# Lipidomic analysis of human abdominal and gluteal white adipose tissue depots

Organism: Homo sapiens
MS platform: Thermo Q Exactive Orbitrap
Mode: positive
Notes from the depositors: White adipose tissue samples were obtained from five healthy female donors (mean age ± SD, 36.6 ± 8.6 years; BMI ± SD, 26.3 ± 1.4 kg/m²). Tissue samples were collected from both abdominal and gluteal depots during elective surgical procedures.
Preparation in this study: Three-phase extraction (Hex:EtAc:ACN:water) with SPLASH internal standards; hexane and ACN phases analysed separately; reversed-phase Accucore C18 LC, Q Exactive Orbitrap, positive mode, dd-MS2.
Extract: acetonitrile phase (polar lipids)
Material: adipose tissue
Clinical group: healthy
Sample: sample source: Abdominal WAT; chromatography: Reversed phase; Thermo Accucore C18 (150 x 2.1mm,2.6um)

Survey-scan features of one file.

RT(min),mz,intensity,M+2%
32.42,283.264,1.9e5,-
32.42,333.301,8.9e4,-
32.42,810.752,8.8e4,-
32.42,356.289,6.2e4,-
32.47,505.864,2.7e5,-
32.47,641.839,2.3e5,-
32.47,777.814,1.6e5,-
32.47,845.801,1.2e5,-
32.47,981.776,7.1e4,-
32.47,660.292,6.8e4,-
32.51,558.858,3.7e5,-
32.51,709.826,1.9e5,-
32.56,379.917,4.6e5,-
32.56,490.870,4.2e5,-
32.56,348.991,2.2e5,-
32.56,350.988,2.2e5,-
32.56,340.358,2.1e5,-
32.56,311.930,1.9e5,-
32.56,313.366,1.7e5,-
32.56,342.374,1.6e5,-
32.56,898.796,1.4e5,-
32.56,281.174,1.4e5,-
32.56,913.788,1.3e5,-
32.56,258.137,1.3e5,-
32.56,966.784,1.2e5,-
32.56,283.227,8.1e4,-
32.56,303.158,7.8e4,-
32.56,439.151,7.2e4,-
32.60,299.111,4.9e5,-
32.60,365.106,4.8e5,-
32.60,964.786,4.8e5,-
32.60,765.838,4.3e5,-
32.60,787.843,4.1e5,-
32.60,719.855,3.8e5,-
32.60,799.832,3.7e5,-
32.60,365.278,3.5e5,-
32.60,1032.773,3.4e5,-
32.60,855.830,3.3e5,-
32.60,626.846,3.2e5,-
32.60,833.826,3.1e5,-
32.60,731.844,2.9e5,-
32.60,610.916,2.6e5,-
32.60,901.813,2.6e5,-
32.60,923.817,2.3e5,-
32.60,830.809,2.2e5,-
32.60,417.346,2.2e5,-
32.60,697.851,2.2e5,-
32.60,1100.760,2.1e5,-
32.60,1059.792,1.9e5,-
32.60,294.241,1.7e5,-
32.60,1168.749,1.5e5,-
32.60,1034.771,1.5e5,-
32.60,479.263,1.4e5,-
32.60,651.336,1.3e5,-
32.60,289.178,9.9e4,-
32.60,623.305,9.4e4,-
32.60,371.327,9.2e4,-
32.60,307.191,8.6e4,-
32.60,608.878,8.5e4,-
32.65,528.913,4.7e5,-
32.65,596.900,4.4e5,-
32.65,737.360,4.2e5,-
32.65,351.100,4.2e5,-
32.65,474.941,3.8e5,-
32.65,664.888,3.7e5,-
32.65,542.929,3.6e5,-
32.65,732.875,3.4e5,-
32.65,880.821,3.1e5,-
32.65,384.208,2.9e5,-
32.65,392.938,2.9e5,-
32.65,310.913,2.6e5,-
32.65,812.832,2.6e5,-
32.65,304.155,2.5e5,-
32.65,255.979,2.4e5,-
32.65,800.863,2.4e5,-
32.65,259.152,2.3e5,-
32.65,990.789,2.3e5,-
32.65,406.953,2.2e5,-
32.65,744.846,2.1e5,-
32.65,746.891,2.0e5,-
32.65,678.904,2.0e5,-
32.65,868.854,1.9e5,-
32.65,948.809,1.9e5,-
32.65,284.332,1.8e5,-
32.65,257.137,1.7e5,-
32.65,881.327,1.6e5,-
32.65,1058.776,1.6e5,-
32.65,779.346,1.6e5,-
32.65,936.842,1.5e5,-
32.65,261.111,1.4e5,-
32.65,882.866,1.4e5,-
32.65,271.189,1.4e5,-
32.65,457.278,1.4e5,-
32.65,317.115,1.3e5,-
32.65,814.878,1.3e5,-
32.65,315.179,1.1e5,-
32.65,261.131,1.0e5,-
32.65,540.891,9.5e4,-
32.65,331.210,9.0e4,-
32.65,271.153,7.8e4,-
